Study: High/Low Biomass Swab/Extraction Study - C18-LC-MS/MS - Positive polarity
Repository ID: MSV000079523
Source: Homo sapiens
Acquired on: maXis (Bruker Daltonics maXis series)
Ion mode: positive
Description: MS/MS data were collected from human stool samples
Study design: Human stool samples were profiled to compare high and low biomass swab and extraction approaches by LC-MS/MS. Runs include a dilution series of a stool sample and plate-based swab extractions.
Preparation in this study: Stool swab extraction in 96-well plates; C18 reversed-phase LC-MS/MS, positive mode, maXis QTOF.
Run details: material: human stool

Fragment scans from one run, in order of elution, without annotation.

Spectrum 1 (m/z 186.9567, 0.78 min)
mz 79.0569 | height 999
mz 89.9383 | height 670
mz 102.9988 | height 637
mz 118.9460 | height 615
mz 123.0465 | height 615
mz 141.9575 | height 615
mz 153.0425 | height 724
mz 159.9616 | height 659
mz 178.0744 | height 626
mz 179.0733 | height 659

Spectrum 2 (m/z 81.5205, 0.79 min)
mz 79.0145 | height 981
mz 79.5154 | height 820
mz 80.0162 | height 999

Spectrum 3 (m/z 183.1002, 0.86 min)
mz 96.0439 | height 156
mz 112.0220 | height 144
mz 123.0199 | height 136
mz 125.0571 | height 148
mz 141.0410 | height 156
mz 141.9570 | height 230
mz 159.9681 | height 444
mz 160.9750 | height 136
mz 171.0634 | height 144
mz 183.0997 | height 999

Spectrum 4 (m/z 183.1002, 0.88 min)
mz 97.9680 | height 353
mz 99.0443 | height 274
mz 113.0492 | height 402
mz 119.0826 | height 350
mz 141.9585 | height 534
mz 155.1056 | height 488
mz 159.9695 | height 363
mz 160.0546 | height 250
mz 160.0772 | height 293
mz 183.0997 | height 999

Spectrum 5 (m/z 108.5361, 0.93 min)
mz 87.0023 | height 371
mz 88.5296 | height 182
mz 91.0522 | height 416
mz 97.5141 | height 999
mz 98.0121 | height 416
mz 98.5108 | height 734

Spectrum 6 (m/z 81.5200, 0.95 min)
mz 79.0197 | height 999

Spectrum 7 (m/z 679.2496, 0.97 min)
mz 183.2127 | height 118
mz 233.0119 | height 107
mz 285.1533 | height 111
mz 337.0136 | height 116
mz 337.1057 | height 545
mz 338.1104 | height 160
mz 365.1343 | height 999
mz 366.1409 | height 332
mz 367.1403 | height 182
mz 491.1721 | height 120

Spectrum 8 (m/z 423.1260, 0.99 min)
mz 111.0498 | height 408
mz 139.0406 | height 469
mz 149.0633 | height 646
mz 165.0556 | height 390
mz 189.0509 | height 378
mz 201.0491 | height 414
mz 244.0500 | height 457
mz 253.8462 | height 524
mz 291.0866 | height 999
mz 292.0961 | height 524

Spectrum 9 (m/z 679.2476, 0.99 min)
mz 337.1049 | height 529
mz 338.1063 | height 222
mz 365.1352 | height 999
mz 366.1393 | height 214
mz 367.1954 | height 117
mz 395.1146 | height 119
mz 397.1762 | height 124
mz 453.3778 | height 132
mz 469.5211 | height 120
mz 538.7026 | height 161

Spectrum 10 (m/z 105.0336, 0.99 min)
mz 86.0277 | height 764
mz 90.0212 | height 487
mz 95.0508 | height 789
mz 96.0322 | height 621
mz 105.0361 | height 999

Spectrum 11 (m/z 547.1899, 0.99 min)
mz 105.0366 | height 127
mz 215.1174 | height 174
mz 230.9821 | height 130
mz 233.0726 | height 201
mz 233.1089 | height 132
mz 263.0833 | height 136
mz 307.0971 | height 132
mz 337.1046 | height 999
mz 338.1109 | height 514
mz 376.1297 | height 132

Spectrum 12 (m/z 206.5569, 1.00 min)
mz 106.0346 | height 877
mz 127.0391 | height 652
mz 152.0208 | height 652
mz 165.0530 | height 652
mz 179.0092 | height 673
mz 179.0412 | height 693
mz 194.0438 | height 703
mz 194.1020 | height 775
mz 199.0694 | height 999
mz 204.0456 | height 673

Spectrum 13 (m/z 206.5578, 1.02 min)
mz 105.0304 | height 752
mz 125.0925 | height 730
mz 148.0030 | height 954
mz 160.9914 | height 696
mz 164.9968 | height 999
mz 177.0753 | height 752
mz 180.0162 | height 763
mz 183.0646 | height 730
mz 195.0534 | height 741
mz 197.0106 | height 696

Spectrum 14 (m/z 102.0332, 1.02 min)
mz 75.0431 | height 166
mz 79.0167 | height 899
mz 80.0961 | height 124
mz 84.9605 | height 287
mz 88.0229 | height 999
mz 91.0218 | height 66
mz 96.9951 | height 163
mz 97.0279 | height 199
mz 97.1067 | height 87
mz 100.0300 | height 130

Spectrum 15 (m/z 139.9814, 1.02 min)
mz 82.0131 | height 232
mz 82.0262 | height 308
mz 85.0696 | height 254
mz 97.0644 | height 455
mz 113.0977 | height 232
mz 116.9670 | height 437
mz 117.9699 | height 272
mz 124.9947 | height 352
mz 129.0323 | height 290
mz 139.9836 | height 999

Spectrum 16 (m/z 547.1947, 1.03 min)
mz 123.0463 | height 147
mz 186.1116 | height 130
mz 233.0807 | height 208
mz 269.0178 | height 108
mz 317.1389 | height 115
mz 337.1061 | height 999
mz 338.1085 | height 130
mz 339.1073 | height 97
mz 365.1279 | height 120
mz 420.9344 | height 98

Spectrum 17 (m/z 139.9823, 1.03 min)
mz 82.0474 | height 146
mz 94.0340 | height 129
mz 97.0640 | height 190
mz 98.9553 | height 125
mz 103.0513 | height 127
mz 116.9669 | height 298
mz 121.9723 | height 163
mz 123.0795 | height 190
mz 130.0565 | height 133
mz 139.9833 | height 999

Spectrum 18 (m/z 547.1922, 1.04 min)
mz 233.0847 | height 92
mz 253.2418 | height 119
mz 261.3001 | height 122
mz 315.1102 | height 94
mz 337.1042 | height 999
mz 338.1043 | height 159
mz 368.0458 | height 102
mz 387.0666 | height 132
mz 525.9920 | height 99
mz 529.2436 | height 104

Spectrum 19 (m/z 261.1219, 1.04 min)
mz 143.1059 | height 999
mz 144.0009 | height 542
mz 154.1192 | height 747
mz 186.0738 | height 616
mz 189.0553 | height 588
mz 206.0716 | height 598
mz 207.1497 | height 747
mz 212.0405 | height 551
mz 226.1049 | height 598
mz 244.0844 | height 551

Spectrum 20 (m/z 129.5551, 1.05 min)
mz 84.0532 | height 711
mz 94.0398 | height 681
mz 101.0648 | height 878
mz 109.0425 | height 878
mz 111.0771 | height 651
mz 113.0619 | height 893
mz 116.0067 | height 696
mz 117.0390 | height 999
mz 118.0521 | height 893
mz 119.0696 | height 923

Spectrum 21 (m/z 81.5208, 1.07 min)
mz 80.0348 | height 999
mz 81.0707 | height 961
mz 81.0939 | height 207

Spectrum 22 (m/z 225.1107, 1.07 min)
mz 82.0240 | height 301
mz 113.9685 | height 311
mz 123.0773 | height 295
mz 150.9810 | height 317
mz 186.0711 | height 306
mz 203.0927 | height 338
mz 206.0558 | height 328
mz 207.1102 | height 306
mz 209.0432 | height 317
mz 225.1086 | height 999

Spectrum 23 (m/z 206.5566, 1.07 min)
mz 81.0742 | height 448
mz 95.0489 | height 475
mz 105.0338 | height 999
mz 129.0979 | height 455
mz 152.0406 | height 503
mz 164.9715 | height 448
mz 169.0232 | height 599
mz 181.9448 | height 441
mz 195.0477 | height 496
mz 197.0131 | height 538

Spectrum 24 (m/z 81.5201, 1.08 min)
mz 79.0186 | height 999

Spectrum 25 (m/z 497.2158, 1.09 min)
mz 82.0312 | height 293
mz 265.8738 | height 275
mz 267.1610 | height 314
mz 320.0242 | height 222
mz 337.1054 | height 999
mz 338.1027 | height 371
mz 341.0478 | height 215
mz 346.0595 | height 247
mz 365.1358 | height 286
mz 453.1283 | height 290

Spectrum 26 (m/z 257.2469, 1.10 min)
mz 163.0750 | height 573
mz 169.0205 | height 322
mz 174.9547 | height 404
mz 178.0530 | height 311
mz 196.1294 | height 459
mz 239.1512 | height 999
mz 245.0886 | height 339
mz 248.0899 | height 377
mz 248.1484 | height 311
mz 257.2440 | height 562

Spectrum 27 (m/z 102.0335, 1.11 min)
mz 79.0171 | height 807
mz 83.9292 | height 63
mz 84.9594 | height 202
mz 88.0224 | height 999
mz 97.0296 | height 817

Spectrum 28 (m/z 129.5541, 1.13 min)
mz 86.0978 | height 426
mz 97.0265 | height 410
mz 109.0829 | height 480
mz 111.0226 | height 457
mz 111.0470 | height 573
mz 111.0804 | height 418
mz 113.0623 | height 403
mz 118.0450 | height 999
mz 119.0456 | height 457
mz 127.0526 | height 852

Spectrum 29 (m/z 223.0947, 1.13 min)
mz 105.0345 | height 641
mz 159.9740 | height 641
mz 163.0820 | height 703
mz 165.0786 | height 653
mz 183.1023 | height 764
mz 187.1464 | height 653
mz 195.0616 | height 727
mz 206.1070 | height 666
mz 211.0659 | height 876
mz 223.0942 | height 999

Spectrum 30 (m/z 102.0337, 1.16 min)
mz 79.0187 | height 339
mz 84.9593 | height 139
mz 88.0233 | height 999
mz 97.0278 | height 215

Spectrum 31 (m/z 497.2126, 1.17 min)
mz 99.0838 | height 94
mz 183.0943 | height 167
mz 268.0731 | height 91
mz 285.0660 | height 82
mz 310.0449 | height 84
mz 337.1053 | height 999
mz 338.1096 | height 269
mz 344.0652 | height 76
mz 355.2027 | height 80
mz 364.1312 | height 76

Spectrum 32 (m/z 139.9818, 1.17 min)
mz 80.0427 | height 343
mz 80.9435 | height 348
mz 93.0686 | height 532
mz 97.0647 | height 969
mz 98.9574 | height 338
mz 104.0283 | height 333
mz 109.0351 | height 318
mz 124.0363 | height 328
mz 130.0551 | height 368
mz 139.9827 | height 999

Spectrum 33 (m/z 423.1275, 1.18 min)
mz 119.0478 | height 733
mz 123.0420 | height 573
mz 139.0413 | height 999
mz 147.0419 | height 453
mz 165.0658 | height 626
mz 180.9911 | height 553
mz 207.0655 | height 533
mz 291.0294 | height 613
mz 291.0837 | height 939
mz 293.0873 | height 593

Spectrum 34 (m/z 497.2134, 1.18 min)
mz 237.0320 | height 274
mz 269.0667 | height 210
mz 282.0661 | height 224
mz 307.0971 | height 213
mz 335.0891 | height 260
mz 337.1038 | height 999
mz 338.1065 | height 441
mz 339.0422 | height 299
mz 341.0751 | height 231
mz 422.1672 | height 231

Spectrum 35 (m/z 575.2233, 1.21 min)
mz 216.9819 | height 366
mz 261.1057 | height 444
mz 295.1161 | height 400
mz 337.1006 | height 999
mz 365.1388 | height 805
mz 366.1356 | height 527
mz 393.0465 | height 355
mz 403.8689 | height 366
mz 436.0794 | height 394
mz 502.5748 | height 366

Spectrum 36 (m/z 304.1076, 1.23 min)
mz 137.0568 | height 533
mz 139.0366 | height 495
mz 199.0679 | height 533
mz 210.9534 | height 533
mz 215.0621 | height 523
mz 216.0721 | height 542
mz 217.0751 | height 476
mz 245.0779 | height 999
mz 263.0786 | height 695
mz 265.0479 | height 514

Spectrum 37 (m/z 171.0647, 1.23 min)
mz 84.9622 | height 899
mz 111.0479 | height 800
mz 138.0467 | height 842
mz 143.1076 | height 914
mz 147.0300 | height 999
mz 150.0759 | height 857
mz 153.0670 | height 871
mz 153.1017 | height 828
mz 155.1046 | height 971
mz 155.9784 | height 999

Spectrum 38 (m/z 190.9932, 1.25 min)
mz 95.0431 | height 336
mz 105.0341 | height 554
mz 125.9853 | height 529
mz 130.0212 | height 307
mz 130.0883 | height 420
mz 139.9828 | height 500
mz 166.9898 | height 311
mz 167.9758 | height 999
mz 168.9740 | height 485
mz 175.0573 | height 321

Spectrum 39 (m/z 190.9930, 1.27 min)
mz 97.9590 | height 313
mz 98.0593 | height 302
mz 105.9617 | height 351
mz 126.9921 | height 302
mz 130.0845 | height 659
mz 134.0488 | height 346
mz 167.9773 | height 999
mz 168.9869 | height 302
mz 178.0052 | height 319
mz 189.0006 | height 319

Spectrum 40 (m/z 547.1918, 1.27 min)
mz 123.8571 | height 118
mz 309.2018 | height 122
mz 329.0787 | height 131
mz 336.1055 | height 122
mz 337.1060 | height 999
mz 338.1071 | height 376
mz 340.0462 | height 110
mz 373.0900 | height 110
mz 406.0014 | height 110
mz 414.2716 | height 112

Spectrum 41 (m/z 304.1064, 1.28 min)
mz 79.0993 | height 571
mz 89.0617 | height 409
mz 113.0936 | height 396
mz 217.0763 | height 765
mz 245.0671 | height 999
mz 246.0751 | height 739
mz 261.0526 | height 428
mz 262.8804 | height 441
mz 266.1170 | height 441
mz 285.0694 | height 681

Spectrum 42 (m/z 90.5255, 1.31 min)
mz 79.0191 | height 999
mz 85.5179 | height 398
mz 88.0239 | height 876
mz 90.5262 | height 478

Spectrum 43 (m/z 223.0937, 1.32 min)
mz 103.0351 | height 471
mz 141.9563 | height 690
mz 149.0571 | height 536
mz 159.9640 | height 520
mz 163.0541 | height 699
mz 183.0916 | height 772
mz 183.1104 | height 503
mz 202.0823 | height 512
mz 210.1080 | height 569
mz 223.0958 | height 999

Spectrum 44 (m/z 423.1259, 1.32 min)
mz 121.0301 | height 363
mz 123.0444 | height 609
mz 139.0366 | height 513
mz 181.0527 | height 572
mz 253.0108 | height 379
mz 261.1109 | height 695
mz 291.0383 | height 999
mz 291.0862 | height 945
mz 355.0454 | height 385
mz 355.1915 | height 529

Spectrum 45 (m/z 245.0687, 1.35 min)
mz 164.0508 | height 478
mz 165.0557 | height 429
mz 168.0114 | height 492
mz 179.0839 | height 443
mz 181.0640 | height 492
mz 197.9882 | height 457
mz 199.0723 | height 999
mz 207.0758 | height 457
mz 217.0712 | height 859
mz 225.1105 | height 471

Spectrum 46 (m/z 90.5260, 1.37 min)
mz 75.0156 | height 361
mz 79.0197 | height 722
mz 88.0241 | height 999

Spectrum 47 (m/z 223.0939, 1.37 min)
mz 151.0102 | height 391
mz 155.0733 | height 461
mz 168.9998 | height 342
mz 173.0454 | height 552
mz 181.0902 | height 391
mz 192.0577 | height 398
mz 198.1364 | height 363
mz 206.1156 | height 426
mz 217.0785 | height 517
mz 223.0954 | height 999

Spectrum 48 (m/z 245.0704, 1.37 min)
mz 103.0774 | height 518
mz 171.0868 | height 428
mz 175.0598 | height 473
mz 180.9538 | height 481
mz 205.0580 | height 451
mz 207.1387 | height 443
mz 217.0804 | height 999
mz 219.0786 | height 488
mz 227.0445 | height 511
mz 245.0723 | height 473

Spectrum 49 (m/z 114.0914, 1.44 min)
mz 98.0652 | height 84
mz 114.0915 | height 999

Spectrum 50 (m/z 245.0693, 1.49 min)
mz 105.0305 | height 388
mz 158.9998 | height 328
mz 181.0555 | height 650
mz 199.0654 | height 644
mz 209.1179 | height 617
mz 211.1324 | height 382
mz 217.0694 | height 748
mz 222.0010 | height 344
mz 235.0833 | height 349
mz 245.0717 | height 999

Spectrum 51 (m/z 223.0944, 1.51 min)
mz 106.0333 | height 253
mz 137.0509 | height 318
mz 165.0556 | height 278
mz 200.9952 | height 338
mz 202.1049 | height 308
mz 204.1053 | height 263
mz 207.1330 | height 273
mz 213.0375 | height 308
mz 215.0270 | height 303
mz 223.0943 | height 999

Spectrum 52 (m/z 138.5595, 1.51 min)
mz 84.9578 | height 636
mz 93.0321 | height 893
mz 98.9536 | height 999
mz 110.0568 | height 711
mz 111.0412 | height 560
mz 111.0792 | height 727
mz 116.9671 | height 999
mz 121.9680 | height 560
mz 124.0164 | height 560
mz 133.9452 | height 802

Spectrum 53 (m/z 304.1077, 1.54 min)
mz 143.1052 | height 356
mz 185.0175 | height 367
mz 199.0665 | height 567
mz 211.0663 | height 326
mz 217.0733 | height 356
mz 220.0473 | height 326
mz 227.0642 | height 331
mz 245.0677 | height 999
mz 263.0818 | height 492
mz 282.0396 | height 442

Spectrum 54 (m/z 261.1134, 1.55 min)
mz 87.0431 | height 710
mz 154.0895 | height 710
mz 162.0832 | height 854
mz 164.1374 | height 758
mz 182.0856 | height 794
mz 220.1829 | height 878
mz 221.0186 | height 746
mz 227.1255 | height 710
mz 232.1296 | height 963
mz 245.0637 | height 999

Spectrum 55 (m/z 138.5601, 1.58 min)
mz 95.0838 | height 520
mz 97.9590 | height 799
mz 108.0326 | height 999
mz 109.1057 | height 693
mz 110.0694 | height 760
mz 111.0477 | height 626
mz 114.9725 | height 986
mz 116.9704 | height 653
mz 123.0750 | height 666
mz 126.9630 | height 746

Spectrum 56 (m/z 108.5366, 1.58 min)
mz 82.0258 | height 556
mz 86.0056 | height 641
mz 91.0314 | height 537
mz 97.0265 | height 999

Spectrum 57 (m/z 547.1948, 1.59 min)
mz 137.1348 | height 180
mz 233.0801 | height 173
mz 283.0421 | height 133
mz 324.0916 | height 130
mz 337.1055 | height 999
mz 337.1575 | height 133
mz 338.1118 | height 201
mz 341.1433 | height 137
mz 387.1255 | height 165
mz 417.0075 | height 141

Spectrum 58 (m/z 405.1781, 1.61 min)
mz 164.0788 | height 630
mz 179.0439 | height 476
mz 189.0032 | height 436
mz 217.0773 | height 490
mz 233.0773 | height 523
mz 235.0881 | height 724
mz 245.0678 | height 999
mz 246.0829 | height 442
mz 263.0837 | height 925
mz 367.2030 | height 449

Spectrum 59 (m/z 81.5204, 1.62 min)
mz 79.0184 | height 999

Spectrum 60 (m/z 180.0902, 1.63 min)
mz 113.0999 | height 959
mz 118.0455 | height 904
mz 123.0463 | height 959
mz 125.0970 | height 688
mz 148.0562 | height 716
mz 158.0285 | height 864
mz 160.0570 | height 999
mz 162.0098 | height 742
mz 164.9892 | height 716
mz 180.0873 | height 985

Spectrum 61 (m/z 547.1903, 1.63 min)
mz 201.0564 | height 132
mz 233.0795 | height 233
mz 307.1216 | height 187
mz 337.1041 | height 999
mz 338.1054 | height 233
mz 339.1045 | height 166
mz 365.0423 | height 126
mz 405.1084 | height 136
mz 407.0500 | height 225
mz 480.4098 | height 143

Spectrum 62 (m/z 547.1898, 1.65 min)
mz 233.0758 | height 224
mz 298.0778 | height 167
mz 337.1043 | height 999
mz 337.1592 | height 164
mz 338.1122 | height 407
mz 384.2084 | height 164
mz 389.0442 | height 194
mz 402.2124 | height 189
mz 407.0607 | height 186
mz 525.9871 | height 164

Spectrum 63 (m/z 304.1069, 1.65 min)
mz 127.1534 | height 530
mz 137.0582 | height 999
mz 181.0548 | height 938
mz 197.0520 | height 515
mz 215.0882 | height 469
mz 245.0702 | height 645
mz 246.0719 | height 592
mz 263.0791 | height 715
mz 264.0776 | height 676
mz 275.1471 | height 446

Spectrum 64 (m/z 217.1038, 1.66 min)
mz 105.0360 | height 891
mz 129.0888 | height 538
mz 139.0567 | height 577
mz 141.0883 | height 645
mz 166.1122 | height 553
mz 176.0556 | height 807
mz 204.0563 | height 838
mz 206.0356 | height 553
mz 207.0603 | height 999
mz 217.1039 | height 891

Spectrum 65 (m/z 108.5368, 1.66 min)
mz 76.9985 | height 736
mz 86.0222 | height 763
mz 87.0005 | height 305
mz 96.0069 | height 805
mz 97.9846 | height 389
mz 104.0142 | height 999
mz 106.0067 | height 139
mz 106.0395 | height 736

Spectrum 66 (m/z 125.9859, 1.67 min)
mz 78.9950 | height 210
mz 81.0688 | height 253
mz 84.9582 | height 999
mz 85.0128 | height 355
mz 85.9632 | height 362
mz 86.0351 | height 43
mz 88.9529 | height 391
mz 95.0489 | height 319
mz 107.0870 | height 601
mz 112.0283 | height 420

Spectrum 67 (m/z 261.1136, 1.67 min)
mz 105.0325 | height 652
mz 109.1037 | height 938
mz 125.1004 | height 744
mz 143.1079 | height 938
mz 144.1130 | height 642
mz 162.0073 | height 652
mz 175.0099 | height 652
mz 197.9630 | height 693
mz 221.0133 | height 856
mz 242.0801 | height 999

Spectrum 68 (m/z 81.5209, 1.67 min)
mz 79.0170 | height 999

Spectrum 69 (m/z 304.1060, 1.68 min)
mz 108.0988 | height 425
mz 137.0599 | height 999
mz 179.0386 | height 649
mz 205.0808 | height 418
mz 219.0939 | height 432
mz 227.0576 | height 656
mz 239.0967 | height 455
mz 245.0707 | height 597
mz 251.1011 | height 455
mz 263.0964 | height 462

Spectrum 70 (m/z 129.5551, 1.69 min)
mz 94.9636 | height 607
mz 96.0186 | height 495
mz 109.0377 | height 999
mz 111.0457 | height 616
mz 113.0724 | height 430
mz 115.9810 | height 625

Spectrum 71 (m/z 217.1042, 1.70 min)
mz 105.0317 | height 308
mz 123.0795 | height 494
mz 156.1075 | height 313
mz 183.1021 | height 383
mz 188.0888 | height 383
mz 191.1331 | height 383
mz 198.9966 | height 313
mz 199.0948 | height 526
mz 204.0533 | height 335
mz 217.1034 | height 999

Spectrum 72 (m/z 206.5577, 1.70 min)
mz 105.0324 | height 999
mz 147.0034 | height 777
mz 161.0673 | height 807
mz 163.0795 | height 626
mz 166.0918 | height 686
mz 183.0567 | height 616
mz 187.0731 | height 666
mz 189.0908 | height 656
mz 195.0756 | height 676
mz 204.0486 | height 747

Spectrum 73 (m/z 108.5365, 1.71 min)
mz 79.0162 | height 779
mz 84.9634 | height 838
mz 86.0056 | height 999
mz 87.0034 | height 999
mz 100.0241 | height 881
mz 106.0390 | height 940

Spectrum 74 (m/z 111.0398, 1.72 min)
mz 77.9962 | height 585
mz 87.0005 | height 560
mz 88.0256 | height 889
mz 96.0069 | height 731
mz 97.0280 | height 707
mz 98.0200 | height 719
mz 99.9466 | height 597
mz 100.0281 | height 719
mz 105.0733 | height 999
mz 109.0435 | height 999

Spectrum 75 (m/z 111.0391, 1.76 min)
mz 79.0162 | height 607
mz 87.0042 | height 617
mz 90.0194 | height 627
mz 91.0295 | height 637
mz 96.0069 | height 509
mz 97.0279 | height 999
mz 99.9128 | height 705
mz 100.0142 | height 637
mz 106.0334 | height 578
mz 108.0162 | height 627

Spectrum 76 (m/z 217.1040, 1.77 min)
mz 105.0332 | height 294
mz 137.0953 | height 305
mz 141.0894 | height 300
mz 158.0837 | height 326
mz 169.0774 | height 358
mz 181.0930 | height 315
mz 183.0985 | height 436
mz 198.1170 | height 337
mz 199.0247 | height 310
mz 217.1030 | height 999

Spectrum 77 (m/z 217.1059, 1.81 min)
mz 84.9615 | height 365
mz 105.0317 | height 578
mz 125.9868 | height 406
mz 163.0770 | height 335
mz 179.0041 | height 436
mz 181.0876 | height 385
mz 183.1047 | height 517
mz 198.0358 | height 314
mz 215.0371 | height 314
mz 217.1057 | height 999

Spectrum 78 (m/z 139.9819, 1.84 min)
mz 82.0276 | height 486
mz 95.0508 | height 368
mz 97.0642 | height 553
mz 116.9652 | height 491
mz 118.0460 | height 469
mz 123.0809 | height 486
mz 126.0417 | height 424
mz 130.0416 | height 441
mz 138.0513 | height 419
mz 139.9830 | height 999

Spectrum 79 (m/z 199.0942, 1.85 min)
mz 99.0442 | height 359
mz 107.0513 | height 354
mz 153.0975 | height 410
mz 155.0723 | height 634
mz 177.0464 | height 348
mz 181.0866 | height 589
mz 183.1025 | height 365
mz 184.0723 | height 477
mz 187.0242 | height 359
mz 199.0965 | height 999

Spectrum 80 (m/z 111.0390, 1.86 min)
mz 83.0482 | height 283
mz 87.0042 | height 222
mz 88.0232 | height 999
mz 91.0295 | height 361
mz 97.0283 | height 660

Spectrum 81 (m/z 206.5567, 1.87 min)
mz 95.0509 | height 821
mz 105.0328 | height 807
mz 125.0638 | height 807
mz 148.0564 | height 903
mz 159.0676 | height 848
mz 160.9917 | height 807
mz 184.9770 | height 794
mz 190.1285 | height 807
mz 195.0423 | height 999
mz 197.0215 | height 821

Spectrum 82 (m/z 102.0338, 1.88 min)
mz 79.0181 | height 782
mz 80.9955 | height 117
mz 84.9578 | height 96
mz 88.0226 | height 999
mz 88.0664 | height 36
mz 94.8629 | height 61
mz 97.0070 | height 123
mz 97.0278 | height 332
mz 97.1362 | height 38
mz 100.0320 | height 101

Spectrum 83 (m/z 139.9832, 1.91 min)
mz 91.0295 | height 500
mz 95.0858 | height 485
mz 101.9502 | height 492
mz 115.9660 | height 835
mz 123.0773 | height 589
mz 127.9507 | height 537
mz 135.0497 | height 507
mz 136.0520 | height 552
mz 138.0537 | height 485
mz 139.9817 | height 999

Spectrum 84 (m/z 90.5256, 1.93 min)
mz 79.0179 | height 290
mz 80.0161 | height 301
mz 88.0234 | height 999

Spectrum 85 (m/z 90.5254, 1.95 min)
mz 79.0176 | height 309
mz 81.0330 | height 64
mz 88.0233 | height 999
mz 88.8723 | height 76
mz 89.0223 | height 216

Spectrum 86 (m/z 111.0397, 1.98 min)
mz 79.0162 | height 335
mz 88.0231 | height 500
mz 88.0962 | height 202
mz 93.0667 | height 247
mz 96.0085 | height 411
mz 97.0265 | height 999
mz 99.0135 | height 373
mz 101.0329 | height 373

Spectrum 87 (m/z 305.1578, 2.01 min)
mz 97.9957 | height 181
mz 122.1087 | height 194
mz 129.9510 | height 148
mz 137.0611 | height 256
mz 242.1283 | height 174
mz 245.0729 | height 248
mz 259.0562 | height 156
mz 263.0836 | height 166
mz 286.1145 | height 146
mz 305.1588 | height 999

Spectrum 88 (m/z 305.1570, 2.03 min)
mz 137.0602 | height 172
mz 141.0955 | height 112
mz 173.8966 | height 122
mz 181.1251 | height 105
mz 183.0030 | height 112
mz 215.0535 | height 169
mz 238.0744 | height 107
mz 265.1386 | height 167
mz 286.1212 | height 109
mz 305.1596 | height 999

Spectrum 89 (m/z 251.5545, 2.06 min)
mz 110.9745 | height 425
mz 123.0452 | height 904
mz 139.0404 | height 621
mz 165.0276 | height 493
mz 170.9951 | height 405
mz 180.0350 | height 479
mz 193.0620 | height 412
mz 215.1088 | height 419
mz 227.0233 | height 621
mz 240.0451 | height 999

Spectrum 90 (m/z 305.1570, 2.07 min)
mz 135.1051 | height 89
mz 137.0607 | height 188
mz 138.0641 | height 170
mz 179.1105 | height 92
mz 195.0395 | height 84
mz 223.0896 | height 148
mz 235.0650 | height 101
mz 245.0700 | height 105
mz 286.9928 | height 87
mz 305.1553 | height 999

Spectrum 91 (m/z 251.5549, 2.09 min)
mz 139.0400 | height 999
mz 149.0595 | height 424
mz 176.0293 | height 410
mz 183.0298 | height 827
mz 192.0371 | height 496
mz 204.0343 | height 476
mz 206.0871 | height 483
mz 209.0080 | height 648
mz 233.0949 | height 523
mz 240.0468 | height 927

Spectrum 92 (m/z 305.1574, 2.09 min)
mz 125.0882 | height 171
mz 137.0608 | height 180
mz 138.0644 | height 171
mz 199.0246 | height 272
mz 202.9991 | height 177
mz 214.0661 | height 166
mz 219.0280 | height 182
mz 239.0885 | height 193
mz 278.0703 | height 171
mz 305.1582 | height 999

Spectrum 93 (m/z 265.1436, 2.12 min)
mz 133.0310 | height 305
mz 151.0762 | height 310
mz 161.0976 | height 326
mz 174.0696 | height 357
mz 175.0671 | height 305
mz 186.9943 | height 368
mz 193.0884 | height 362
mz 213.0754 | height 316
mz 257.0655 | height 362
mz 265.1472 | height 999

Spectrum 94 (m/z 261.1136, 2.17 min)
mz 162.0479 | height 581
mz 179.1025 | height 709
mz 188.0370 | height 632
mz 195.0146 | height 555
mz 195.0340 | height 999
mz 196.0376 | height 658
mz 203.0289 | height 564
mz 221.0765 | height 572
mz 227.0986 | height 623
mz 242.1748 | height 529

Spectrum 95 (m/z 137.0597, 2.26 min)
mz 94.0397 | height 262
mz 119.0045 | height 223
mz 119.0478 | height 290
mz 122.0361 | height 218
mz 124.0496 | height 419
mz 126.9719 | height 391
mz 137.0615 | height 999

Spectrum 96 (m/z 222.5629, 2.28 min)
mz 137.0953 | height 514
mz 168.0438 | height 514
mz 173.0534 | height 521
mz 183.0579 | height 642
mz 197.0410 | height 592
mz 199.0892 | height 507
mz 205.0973 | height 614
mz 210.0851 | height 549
mz 211.0585 | height 999
mz 220.0664 | height 521

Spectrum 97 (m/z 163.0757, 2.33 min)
mz 135.0497 | height 426
mz 139.0600 | height 393
mz 139.9870 | height 780
mz 140.0404 | height 699
mz 143.0524 | height 999
mz 152.0626 | height 710
mz 157.0155 | height 399
mz 160.0495 | height 393
mz 161.0597 | height 371
mz 163.0726 | height 584

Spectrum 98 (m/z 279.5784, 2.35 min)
mz 184.0749 | height 262
mz 185.0794 | height 818
mz 207.1061 | height 309
mz 217.0889 | height 265
mz 223.0560 | height 347
mz 259.0624 | height 999
mz 260.0659 | height 287
mz 263.1223 | height 331
mz 268.0682 | height 774
mz 277.0754 | height 678

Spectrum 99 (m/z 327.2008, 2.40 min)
mz 89.0623 | height 362
mz 133.0873 | height 749
mz 177.1147 | height 247
mz 180.0803 | height 215
mz 185.0959 | height 201
mz 221.1392 | height 195
mz 239.0690 | height 250
mz 259.1159 | height 187
mz 286.2859 | height 192
mz 327.2056 | height 999

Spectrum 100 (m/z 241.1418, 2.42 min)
mz 113.0576 | height 180
mz 124.0253 | height 127
mz 143.1290 | height 127
mz 165.0871 | height 181
mz 181.1143 | height 159
mz 183.0989 | height 129
mz 215.1758 | height 154
mz 223.1312 | height 295
mz 225.0760 | height 151
mz 241.1415 | height 999
